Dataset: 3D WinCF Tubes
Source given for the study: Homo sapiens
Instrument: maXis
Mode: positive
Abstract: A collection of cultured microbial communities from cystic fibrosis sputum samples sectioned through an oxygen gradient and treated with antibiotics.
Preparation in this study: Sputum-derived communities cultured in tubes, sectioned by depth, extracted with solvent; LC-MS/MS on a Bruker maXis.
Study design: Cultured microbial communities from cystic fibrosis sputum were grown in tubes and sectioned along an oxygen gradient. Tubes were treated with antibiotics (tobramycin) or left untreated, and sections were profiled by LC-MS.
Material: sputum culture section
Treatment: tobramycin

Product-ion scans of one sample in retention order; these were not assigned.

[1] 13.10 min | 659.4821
{495.2636, 1000}
{551.3281, 440}
{607.3882, 277}
{592.5100, 175}
{591.5117, 165}
{439.2026, 161}
{124.0878, 151}
{205.0810, 133}
{195.1021, 130}
{352.9019, 126}
{242.9375, 116}
{267.8268, 113}
{226.9520, 104}
{152.0080, 102}
{383.1416, 102}
{439.2442, 101}
{362.1445, 95}
{150.9608, 92}
{311.1891, 92}
{494.4693, 92}
{90.9712, 90}
{158.9622, 88}

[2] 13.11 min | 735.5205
{184.0712, 1000}
{164.0032, 344}
{185.0744, 251}
{120.9610, 229}
{695.4623, 220}
{439.2275, 203}
{575.5063, 195}
{592.5688, 180}
{597.4835, 159}
{732.4551, 151}
{490.4901, 138}
{664.4485, 134}
{158.9662, 128}
{291.2161, 128}
{402.2450, 126}
{576.4943, 126}
{354.2924, 117}
{145.9928, 115}
{369.3181, 115}
{587.5132, 115}
{395.0176, 113}
{283.2585, 111}

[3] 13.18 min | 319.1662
{319.1651, 1000}
{213.1095, 322}
{237.1107, 307}
{215.0903, 203}
{236.0991, 195}
{278.1358, 193}
{238.1139, 152}
{238.1385, 135}
{228.7856, 121}
{172.1071, 112}
{226.1174, 109}
{212.1003, 102}
{201.1122, 101}
{182.8636, 99}
{164.0817, 98}
{218.1008, 98}
{262.1093, 98}
{102.0878, 96}
{252.1197, 94}
{179.0902, 91}
{215.1224, 91}
{230.1468, 89}

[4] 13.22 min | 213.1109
{213.1112, 1000}
{146.0788, 426}
{172.0878, 280}
{173.0919, 269}
{197.0877, 185}
{96.0377, 183}
{104.0486, 183}
{174.1018, 176}
{81.0540, 164}
{198.0938, 162}
{201.0724, 151}
{130.0616, 141}
{196.0750, 141}
{160.0979, 139}
{171.0990, 137}
{108.0618, 134}
{147.0839, 134}
{117.0746, 132}
{145.0730, 132}
{132.0661, 123}
{143.0579, 123}
{184.0819, 123}
